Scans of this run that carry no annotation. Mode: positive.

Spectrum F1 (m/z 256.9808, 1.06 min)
++++ [over 50%]: 178.9444. +++ [15 to 50%]: 134.9540; 196.9539. ++ [4 to 15%]: 101.9122; 102.9281; 109.0972; 125.0595; 133.0965; 133.9749; 135.9578; 136.9483; 148.9574; 150.9524; 161.9543; 162.9720; 167.0531; 176.9515; 179.0633; 179.1192; 179.1458; 179.9604; 180.9434; 181.1220; 212.9619; 215.0811; 218.0708; 254.9432; 255.0894.

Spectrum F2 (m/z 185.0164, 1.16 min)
++++ [over 50%]: 144.9858. +++ [15 to 50%]: 105.9794; 114.9851; 134.9195; 145.9820. ++ [4 to 15%]: 102.0889; 102.9998; 113.9870; 115.9863; 116.9127; 117.9750; 122.9935; 123.9904; 134.9763; 136.9120; 141.9589; 143.9926; 146.0359; 146.9848; 147.0234; 153.9971; 156.9919; 159.8468; 160.0457; 164.9459; 166.9941; 169.9511; 182.9826.

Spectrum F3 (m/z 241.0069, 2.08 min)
++++ [over 50%]: 162.9719; 180.9838. ++ [4 to 15%]: 95.0826; 116.9591; 123.1238; 128.0628; 144.0518; 148.0434; 149.9670; 150.1303; 163.1137; 163.9750; 164.9741; 165.0175; 165.9774; 169.0032; 182.0022; 185.0909; 192.0250; 195.0311; 198.9924; 200.9412; 212.1325; 223.0650; 223.1274; 223.2076; 227.2868; 239.1324.

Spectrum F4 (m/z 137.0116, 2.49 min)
++++ [over 50%]: 97.9941; 106.9986; 116.0040. ++ [4 to 15%]: 96.9602; 99.9851; 100.0129; 100.9424; 102.9534; 105.9795; 108.9944; 115.9799; 116.9736; 117.0021; 119.0080; 119.9998; 120.9739; 123.0090; 123.9886; 124.9898; 125.0113; 126.0085; 133.0346; 133.9772; 134.9209; 134.9440.

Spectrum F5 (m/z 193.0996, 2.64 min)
++++ [over 50%]: 118.9972; 134.9778; 150.9946; 160.1439; 161.0542; 191.0712. +++ [15 to 50%]: 107.9614; 119.0492; 120.0566; 123.1150; 124.0218; 126.0175; 132.0359; 136.0465; 136.9811; 140.0064; 142.0124; 143.0481; 143.9826; 144.9583; 146.9993; 149.9620; 150.9527; 152.0208; 152.0524; 152.1730; 154.0212; 166.0467.

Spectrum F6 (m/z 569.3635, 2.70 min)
++++ [over 50%]: 111.0428; 136.9740; 169.1195; 170.1250; 181.1328; 192.9995; 193.1764; 222.0734; 222.1357; 231.0731; 237.0976; 253.1013; 271.0497; 271.0923; 280.0565; 307.1438; 318.1732; 318.9901; 327.2305; 331.1402; 339.0879; 357.9715; 373.1538; 383.1869; 434.1748; 475.1880; 490.1113; 527.4689.

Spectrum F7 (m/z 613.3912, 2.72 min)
++++ [over 50%]: 154.0465; 181.0551; 183.0660; 212.1207; 215.0461; 217.0143; 222.0556; 242.0771; 269.0616; 275.1599; 295.0326; 305.1697; 342.1137; 354.0969; 360.1583; 395.1744; 400.1620; 456.1972; 466.1316; 491.1426; 504.1697; 510.2061; 536.5052; 573.5704; 575.1727; 611.0027; 611.2399; 611.8231.

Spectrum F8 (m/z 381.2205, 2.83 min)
++++ [over 50%]: 163.0380; 163.1094; 167.0670; 189.0912; 209.1116; 223.0884; 337.1597; 379.1752; 379.1909. +++ [15 to 50%]: 98.0880; 136.0880; 147.0827; 154.9399; 158.1081; 168.0988; 237.1065; 243.1435; 247.0873; 249.0963; 259.1283; 274.1331; 292.1991; 303.1165; 305.0790; 325.1709; 361.1646; 361.1933; 379.1180.

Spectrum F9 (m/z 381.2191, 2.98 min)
++++ [over 50%]: 195.0975; 347.1810; 379.1743. +++ [15 to 50%]: 72.9749; 105.0700; 121.8685; 137.0183; 137.0556; 151.0753; 153.0899; 161.0542; 163.1132; 167.0661; 171.0762; 187.1566; 213.0144; 221.1113; 226.1244; 270.0778; 279.1170; 280.1183; 287.1694; 345.1653; 347.1226; 349.1585; 355.6864; 363.1715; 363.1992.

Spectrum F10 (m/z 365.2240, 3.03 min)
++++ [over 50%]: 207.0986; 281.1383; 287.1222; 321.1642; 363.1762. +++ [15 to 50%]: 125.1032; 135.0780; 173.1331; 205.0822; 211.0657; 230.7465; 245.1553; 247.1532; 251.1482; 263.1243; 277.1440; 278.1512; 289.1371; 291.1973; 295.1613; 307.1440; 319.1507; 322.1711; 331.1875; 339.7073; 345.1656; 347.1825; 363.1140.

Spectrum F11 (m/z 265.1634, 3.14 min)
++++ [over 50%]: 131.0847; 245.1833; 249.1489; 263.1242; 263.1627. +++ [15 to 50%]: 119.0858; 123.0809; 123.1149; 128.0582; 133.0137; 137.0974; 149.0254; 152.1164; 157.1002; 163.1060; 167.1020; 172.0900; 173.0938; 177.0613; 181.0069; 183.0956; 184.9933; 189.0270; 197.1173; 207.1311; 221.1965; 231.1351; 237.1588.

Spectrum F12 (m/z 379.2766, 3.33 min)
++++ [over 50%]: 377.2231. +++ [15 to 50%]: 108.0708; 109.1033; 111.0427; 125.0595; 134.9322; 135.1172; 147.0208; 151.0017; 153.0748; 189.0611; 195.1419; 197.1118; 211.0645; 223.0644; 229.0743; 248.9643; 265.0197; 287.2003; 299.1306; 309.1972; 316.2643; 326.2014; 333.1679; 341.1314; 345.1707; 349.2420; 361.1954.

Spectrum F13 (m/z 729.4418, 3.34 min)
++++ [over 50%]: 387.1721. +++ [15 to 50%]: 229.0790; 365.1930; 388.1779; 389.1556; 389.1896; 391.2079. ++ [4 to 15%]: 112.9166; 155.1125; 191.0691; 206.1241; 207.0955; 250.0990; 267.0950; 281.7803; 293.1132; 303.1179; 308.1310; 323.1160; 351.1447; 371.1842; 379.2450; 385.2019; 388.2050; 405.1524; 407.1655; 425.2596; 426.2545.

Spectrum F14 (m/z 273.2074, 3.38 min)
++++ [over 50%]: 271.1873. ++ [4 to 15%]: 105.0688; 132.0893; 133.1021; 157.1028; 159.1181; 173.0938. + [up to 4%]: 115.0367; 116.0626; 119.0837; 143.1003; 164.1546; 166.0798; 167.0840; 173.1388; 185.0898; 189.0421; 211.1510; 215.1378; 271.1245.

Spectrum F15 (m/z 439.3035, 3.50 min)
++++ [over 50%]: 279.1565; 307.1863; 393.2238; 394.2319; 421.2517. +++ [15 to 50%]: 133.1034; 137.0547; 151.0752; 162.0771; 181.8378; 194.0458; 197.1318; 231.1396; 239.0533; 261.1478; 271.1119; 287.2209; 295.1728; 308.1973; 309.6736; 322.1893; 323.1764; 324.1832; 340.1820; 349.1644; 381.2176; 389.1930; 437.2673.

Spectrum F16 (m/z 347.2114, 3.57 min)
++++ [over 50%]: 301.1389. +++ [15 to 50%]: 97.0706; 163.0882; 177.1328; 182.1545; 187.0722; 207.1006; 211.1047; 231.1319; 235.2025; 237.1282; 239.1578; 249.1498; 250.0426; 257.1572; 259.1274; 262.1560; 263.1222; 265.1592; 267.1696; 277.1467; 287.1581; 297.1897; 301.1751; 302.1407; 315.1931; 320.2030; 331.1873.

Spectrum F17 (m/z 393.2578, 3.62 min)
++++ [over 50%]: 306.1807; 347.1811. +++ [15 to 50%]: 151.0345; 177.0864; 201.1274; 204.1020; 221.1138; 223.1349; 229.0421; 236.1373; 245.0912; 245.1506; 249.1448; 261.1441; 262.1544; 274.1510; 275.1645; 293.0777; 305.1745; 307.2415; 308.1909; 335.1804; 348.1843; 349.1965; 354.6664; 377.2248; 391.0914; 391.2058.

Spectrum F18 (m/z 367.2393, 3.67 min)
++++ [over 50%]: 207.0980. +++ [15 to 50%]: 221.1129; 247.1327; 267.1330; 279.1209; 289.1745; 315.1919; 333.2021; 367.2367. ++ [4 to 15%]: 109.0661; 127.0066; 149.0692; 152.0796; 172.9816; 193.0465; 201.1273; 204.0102; 245.1617; 246.1690; 261.1151; 273.1832; 325.1436; 343.7166; 347.2486; 350.2063; 364.8514; 365.1917; 365.3145.

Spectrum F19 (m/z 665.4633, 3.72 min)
++++ [over 50%]: 338.2122. +++ [15 to 50%]: 333.2032; 339.2148; 354.1832; 357.2081; 375.2104. ++ [4 to 15%]: 113.0204; 137.0955; 138.0684; 181.1204; 210.1057; 239.1026; 261.1151; 291.1936; 330.1959; 334.2067; 335.1995; 336.1996; 337.7044; 347.1881; 350.1877; 354.2108; 355.1868; 360.2075; 365.7117; 367.7044; 481.2144; 507.2744.

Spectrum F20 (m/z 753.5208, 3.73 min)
++++ [over 50%]: 338.2121. +++ [15 to 50%]: 274.2086; 339.2138; 437.1946; 438.1922; 438.2657. ++ [4 to 15%]: 187.0776; 265.1108; 279.8402; 310.1458; 318.1378; 333.2045; 340.2126; 341.2079; 350.1717; 351.6861; 367.1857; 373.1116; 379.2542; 393.2224; 439.1884; 439.2604; 445.1390; 473.6799; 582.8237; 601.7767; 703.4948; 732.2874.

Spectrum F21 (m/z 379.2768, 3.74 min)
++++ [over 50%]: 377.2306. +++ [15 to 50%]: 104.0709; 305.1768; 309.1663. ++ [4 to 15%]: 159.1032; 170.1199; 171.0060; 177.0509; 182.1170; 191.1437; 195.0950; 213.1073; 219.1359; 225.1441; 238.8873; 241.1654; 275.1931; 279.1550; 301.2098; 307.1250; 315.1895; 316.2314; 321.1707; 333.2328; 333.6579; 343.1157; 364.4381; 377.2927.

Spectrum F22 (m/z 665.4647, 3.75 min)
++++ [over 50%]: 333.2031; 338.2109; 355.1869. +++ [15 to 50%]: 148.0641; 169.1040; 211.0601; 232.0784; 241.1234; 274.2144; 330.1939; 334.1633; 334.2037; 337.1160; 338.2605; 349.1646; 351.2081; 353.2192; 354.1982; 356.2194; 356.2533; 357.1950; 358.2202; 376.2121; 485.8041; 509.1328; 519.3255; 519.7155; 663.2916.

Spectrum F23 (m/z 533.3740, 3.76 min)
++++ [over 50%]: 338.2062; 472.2692; 504.2874; 531.2435. +++ [15 to 50%]: 105.0673; 129.1120; 147.1151; 153.0775; 173.1332; 185.1585; 214.0058; 243.1408; 244.1346; 263.1281; 273.0912; 290.1758; 305.6740; 323.2153; 331.0968; 339.1173; 348.0351; 351.7197; 355.1664; 383.1247; 391.9457; 425.9307; 530.4574; 531.1716.

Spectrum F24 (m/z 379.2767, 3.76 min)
++++ [over 50%]: 377.2304. +++ [15 to 50%]: 147.0548; 188.9383; 235.1273; 265.7267; 278.1419; 305.1682; 321.1437; 339.2016; 359.2226; 362.2534. ++ [4 to 15%]: 159.1182; 167.0841; 176.9953; 187.1130; 193.0796; 193.1267; 214.1863; 221.1759; 234.1168; 241.1993; 268.0704; 288.1660; 290.2199; 313.1957; 341.2348; 377.1504; 377.3102.

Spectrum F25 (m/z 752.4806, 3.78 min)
++++ [over 50%]: 338.2119; 437.1928. +++ [15 to 50%]: 339.2143; 438.1961. ++ [4 to 15%]: 274.2123; 275.2162; 333.1989; 340.2081; 342.2132; 379.2428; 393.2223; 438.2647; 439.1970; 440.2022. + [up to 4%]: 199.1850; 256.1043; 257.0796; 273.1471; 303.1259; 370.1887; 380.2518; 387.1859; 389.1974; 401.2237; 439.2565; 441.1682; 733.4161; 742.9875.

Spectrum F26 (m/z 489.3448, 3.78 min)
++++ [over 50%]: 166.0901; 236.8372; 247.1634; 277.1505; 304.1278; 321.1472; 486.2497; 487.2473. +++ [15 to 50%]: 119.0873; 163.1136; 175.1470; 176.1095; 178.0609; 187.0885; 215.1103; 219.1387; 229.1473; 239.1020; 276.0419; 313.1251; 313.6922; 331.1494; 367.1728; 385.1817; 400.1978; 412.1678; 452.2682; 485.4268.

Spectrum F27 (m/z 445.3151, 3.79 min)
++++ [over 50%]: 113.0606; 118.9862; 140.1052; 183.1145; 205.0659; 213.0229; 221.0762; 224.0526; 231.0882; 271.1938; 272.0989; 297.0662; 302.1047; 304.6867; 315.0858; 321.1401; 336.1119; 337.1049; 339.1428; 362.4427; 370.2077; 379.2453; 393.1400; 403.1408; 404.0082; 405.2370; 443.3020; 443.7336.

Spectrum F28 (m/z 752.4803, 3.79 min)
++++ [over 50%]: 338.2114; 437.1927. +++ [15 to 50%]: 339.2144; 438.1950. ++ [4 to 15%]: 274.2134; 340.2114; 379.2432; 393.2277; 395.1665; 395.2380; 401.2421; 438.2617; 439.2011; 439.2652. + [up to 4%]: 235.1322; 239.1046; 293.1515; 329.1653; 380.2505; 386.2372; 394.2217; 412.6971; 429.9231; 513.2894; 548.7833; 551.3687; 750.2584; 750.4053.

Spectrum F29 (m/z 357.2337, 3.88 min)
++++ [over 50%]: 159.1129; 179.0620; 259.1300; 291.1985; 323.2079; 355.1888. +++ [15 to 50%]: 91.0498; 105.0638; 127.0043; 128.0595; 152.1532; 158.0607; 163.0755; 173.1488; 224.1401; 225.1134; 226.1781; 237.1558; 251.1892; 265.1689; 276.1013; 276.7133; 279.1548; 281.1964; 305.2496; 337.2364; 339.2454; 355.0898.

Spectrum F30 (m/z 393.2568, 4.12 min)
++++ [over 50%]: 393.2597. +++ [15 to 50%]: 249.1484. ++ [4 to 15%]: 105.0683; 147.0419; 151.0344; 194.1289; 207.0968; 231.1003; 235.1300; 245.0755; 250.1501; 254.2131; 275.1646; 295.1678; 303.1142; 309.1689; 347.1814; 351.1824; 359.2184; 391.2132. + [up to 4%]: 161.0036; 165.0874; 245.1180; 263.1898; 327.6841; 332.1112; 348.1861; 375.2189.

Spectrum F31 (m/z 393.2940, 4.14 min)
++++ [over 50%]: 249.1430. +++ [15 to 50%]: 109.1222; 131.0842; 135.0411; 159.1157; 171.1283; 174.1049; 195.0450; 197.1403; 205.0869; 205.1230; 209.1098; 235.1297; 263.0877; 264.1657; 275.1659; 279.1523; 280.2257; 305.1386; 309.1588; 313.6643; 315.1928; 323.1869; 347.1817; 358.2030; 359.2176; 385.8598; 391.2095.

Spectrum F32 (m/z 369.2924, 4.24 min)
++++ [over 50%]: 295.1883. +++ [15 to 50%]: 211.0615; 291.1494; 296.1909; 333.1963; 351.2479. ++ [4 to 15%]: 105.0720; 113.0195; 122.0905; 135.0781; 149.0522; 173.0494; 183.0964; 191.0254; 203.0933; 210.1519; 244.7413; 251.1200; 252.0984; 255.1817; 259.0844; 265.1788; 297.1796; 303.2299; 321.2080; 323.1473; 327.8716; 347.1620.

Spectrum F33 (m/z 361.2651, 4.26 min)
++++ [over 50%]: 359.2231. +++ [15 to 50%]: 281.1699; 359.1107. ++ [4 to 15%]: 99.0502; 104.0526; 125.0585; 137.1022; 142.0749; 145.0661; 145.1050; 175.1550; 176.8365; 181.1061; 181.1262; 196.0411; 198.1081; 209.1292; 217.1053; 223.0501; 236.9598; 241.1530; 255.1286; 259.1293; 275.1072; 280.8830; 291.1494; 327.2414; 339.3369.

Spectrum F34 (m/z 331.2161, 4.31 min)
++++ [over 50%]: 285.1454. +++ [15 to 50%]: 203.1007; 204.1093; 244.1424; 286.1502; 329.0953; 329.1711. ++ [4 to 15%]: 133.1041; 157.0591; 173.1330; 180.9399; 203.1328; 208.1833; 224.0613; 225.0572; 246.1456; 251.1940; 252.0918; 287.1586; 293.1012; 293.3124; 297.1861; 313.1772; 315.1562; 316.1779; 320.6516; 326.1764; 329.2269.

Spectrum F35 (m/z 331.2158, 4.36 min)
++++ [over 50%]: 141.0678; 153.1268; 174.1032; 185.0529; 201.0850; 203.1018; 204.1154; 204.1581; 217.1258; 223.0590; 245.1146; 251.2020; 285.1519; 288.8825; 294.1141; 329.0975; 329.2340. +++ [15 to 50%]: 153.9379; 169.0988; 187.1076; 197.1291; 198.1417; 205.0815; 219.0122; 231.0611; 233.1831; 250.1875; 313.0619.

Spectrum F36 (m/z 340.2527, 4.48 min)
++++ [over 50%]: 161.0969; 189.1241; 275.2008; 293.2138; 295.2258; 302.1632; 322.2414; 329.1464; 338.2158. +++ [15 to 50%]: 107.0864; 131.0885; 140.1428; 141.0676; 145.0974; 148.0746; 149.1322; 207.1429; 212.1437; 217.0581; 221.1361; 223.1122; 260.1286; 269.1439; 285.2244; 291.0947; 296.1031; 311.1141; 315.1244.

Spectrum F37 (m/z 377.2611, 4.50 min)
++++ [over 50%]: 290.1858; 333.1752; 375.2104. +++ [15 to 50%]: 105.0697; 192.1073; 221.1547; 223.1892; 235.1317; 236.1343; 257.1939; 291.1829; 331.1860; 334.1777; 351.1804. ++ [4 to 15%]: 146.9386; 158.0904; 175.1349; 177.0552; 181.0842; 184.1171; 212.7990; 230.0906; 261.1145; 267.1454; 330.1768; 336.8741; 353.2056; 361.2376.

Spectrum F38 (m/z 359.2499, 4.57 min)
++++ [over 50%]: 91.0536; 105.0699; 107.0823; 109.1055; 120.9213; 131.0881; 163.1147; 193.1197; 197.1289; 203.1073; 203.1385; 244.1287; 270.2508; 277.2214; 279.0982; 279.1966; 281.1349; 287.1219; 298.0066; 301.1681; 303.2435; 321.0972; 325.2142; 335.0985; 339.2563; 356.2211; 357.1472; 357.2115.

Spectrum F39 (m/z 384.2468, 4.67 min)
++++ [over 50%]: 149.0933; 158.0584; 189.1352; 233.1120; 309.2033; 338.9890; 353.2296; 366.2048; 367.2085; 369.2529; 382.2042. +++ [15 to 50%]: 106.0266; 123.0509; 147.1175; 171.1152; 178.0795; 205.1144; 224.1658; 246.1589; 250.1560; 258.1974; 260.9221; 263.0574; 268.1779; 276.1576; 309.1241; 333.0983; 382.2675.

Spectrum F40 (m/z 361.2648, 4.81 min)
++++ [over 50%]: 359.2179. +++ [15 to 50%]: 105.0698; 207.0970. ++ [4 to 15%]: 85.0057; 117.0644; 131.0840; 133.1019; 144.0874; 147.1139; 149.1304; 162.0884; 168.0962; 184.9958; 193.0850; 203.0335; 205.0800; 220.1677; 225.0721; 229.0719; 235.1467; 257.1623; 275.0706; 276.2037; 293.7931; 313.1108; 333.2142; 341.3190; 343.1558.

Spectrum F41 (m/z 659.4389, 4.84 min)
++++ [over 50%]: 297.1335; 331.1553; 349.1688. +++ [15 to 50%]: 211.0672; 229.0736; 243.0884; 261.1132; 262.1156; 269.1047; 277.1144; 279.1272; 291.1241; 292.1263; 295.1214; 332.1673; 333.1758; 350.1711; 367.1776; 368.1807; 371.1574. ++ [4 to 15%]: 223.0984; 239.0643; 241.1052; 301.1595; 320.1566; 445.2605; 514.2905; 657.2932.

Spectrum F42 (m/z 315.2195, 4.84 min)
++++ [over 50%]: 109.0286; 140.1405; 159.0830; 161.0919; 171.1152; 187.1047; 190.1819; 191.1050; 205.1628; 214.0493; 216.1153; 218.7736; 223.1688; 233.1313; 237.1683; 239.1793; 251.1993; 253.1134; 259.2022; 261.1118; 262.1255; 271.0365; 272.0693; 275.2094; 276.2005; 297.1485; 300.2159; 313.1462.

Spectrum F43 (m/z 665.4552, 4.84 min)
++++ [over 50%]: 355.1840. +++ [15 to 50%]: 268.1375; 356.1862. ++ [4 to 15%]: 187.0694; 227.1011; 229.0792; 246.1501; 269.1105; 269.1388; 293.1533; 309.1458; 319.6620; 333.1965; 337.1733; 341.0803; 357.1761; 359.2176; 377.2314; 507.8312; 649.2934. + [up to 4%]: 167.0763; 174.0611; 231.1032; 253.0944; 311.1354; 393.1281; 395.2772; 486.0494.

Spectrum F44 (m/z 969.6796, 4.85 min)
++++ [over 50%]: 331.1570; 349.1693. +++ [15 to 50%]: 211.0628; 229.0742; 279.1262; 291.1275; 309.1326; 350.1710; 367.1779; 659.3817. ++ [4 to 15%]: 225.0785; 241.0759; 251.0954; 261.1156; 265.1065; 269.1035; 297.1397; 332.1607; 347.1556; 355.1854; 365.1659; 368.1844; 395.1704; 474.2657; 543.2920; 571.3303; 623.3583; 641.3702.

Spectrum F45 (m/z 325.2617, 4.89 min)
++++ [over 50%]: 133.1011; 275.1961; 277.2149; 283.1650. +++ [15 to 50%]: 109.0993; 123.1187; 125.0988; 126.1268; 142.9980; 143.0849; 145.0971; 151.1094; 155.1052; 157.0990; 163.1491; 227.1794; 234.1410; 239.9739; 247.0844; 259.2118; 261.1567; 272.1218; 276.1906; 279.1946; 285.2986; 290.0062; 308.6799; 309.1958.

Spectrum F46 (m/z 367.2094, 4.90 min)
++++ [over 50%]: 257.1836; 275.1974; 349.1692; 365.2704. +++ [15 to 50%]: 93.0773; 125.0963; 129.0644; 133.1028; 146.9968; 158.0682; 159.0754; 180.1059; 189.1215; 196.9893; 198.0295; 211.0816; 216.8853; 231.2151; 252.1582; 273.1436; 279.1315; 289.1495; 307.1157; 307.1611; 315.2694; 333.1599; 350.1738; 365.3500.

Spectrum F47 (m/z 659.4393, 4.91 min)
++++ [over 50%]: 349.1689. +++ [15 to 50%]: 211.0636; 229.0733; 331.1581; 350.1711; 367.1811. ++ [4 to 15%]: 147.1128; 223.0602; 241.0752; 251.0972; 269.1048; 291.1265; 309.1358; 332.1603; 333.1690; 333.2001; 346.1223; 347.1274; 347.1563; 355.1841; 359.2168; 365.1526; 366.1420; 366.1698; 368.1812; 395.1682; 407.1729; 641.3810.

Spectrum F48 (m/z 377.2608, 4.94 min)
++++ [over 50%]: 375.2152. +++ [15 to 50%]: 207.1398; 235.1263; 239.1088; 290.1760; 331.1493; 357.2753. ++ [4 to 15%]: 68.9574; 143.0886; 145.1009; 151.1047; 171.1132; 180.0500; 180.1114; 200.2480; 212.1476; 222.0795; 229.0753; 236.1337; 256.1618; 257.1021; 261.1185; 274.2162; 275.2016; 328.8200; 333.2556; 359.2127; 368.1359.

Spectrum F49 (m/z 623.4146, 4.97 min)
++++ [over 50%]: 315.1917. +++ [15 to 50%]: 207.1024; 247.1278; 309.2017; 316.1956; 333.2027; 349.1664. ++ [4 to 15%]: 145.1042; 157.1089; 159.0696; 208.1016; 229.0749; 232.1236; 249.0775; 268.2688; 288.1893; 299.2050; 303.0999; 310.1953; 313.1793; 317.2052; 325.2068; 331.1578; 334.2103; 403.0367; 450.2959; 483.2762; 517.2727.

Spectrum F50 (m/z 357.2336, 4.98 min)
++++ [over 50%]: 270.1583; 311.1619. +++ [15 to 50%]: 201.0847; 229.0858; 229.1189; 269.1130; 271.1638; 355.1840; 355.2462. ++ [4 to 15%]: 121.0701; 121.1034; 133.0597; 148.0843; 149.0566; 153.0527; 153.1266; 160.1210; 176.1014; 216.0684; 228.1122; 242.1827; 245.1427; 261.9675; 269.1473; 290.2441; 305.1382; 325.1817; 337.1722.

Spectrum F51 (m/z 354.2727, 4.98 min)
++++ [over 50%]: 229.1235; 270.1560. +++ [15 to 50%]: 99.0817; 106.0736; 119.0858; 133.0620; 149.0975; 157.1014; 158.0681; 165.0249; 167.1019; 168.0240; 211.0063; 216.1073; 223.1657; 229.0845; 255.1782; 257.1068; 263.9939; 266.0771; 267.1522; 311.1674; 312.1187; 319.1470; 331.1587; 337.1783; 339.1884; 350.1723.

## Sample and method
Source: Cyanobacteria
Acquired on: maXis
Study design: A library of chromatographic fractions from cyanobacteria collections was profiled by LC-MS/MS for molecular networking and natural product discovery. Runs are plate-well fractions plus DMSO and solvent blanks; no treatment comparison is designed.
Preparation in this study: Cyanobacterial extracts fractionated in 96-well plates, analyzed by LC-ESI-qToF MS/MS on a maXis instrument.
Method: LC-ESI-qToF MS/MS, maXis
Project: Cyanobacteria
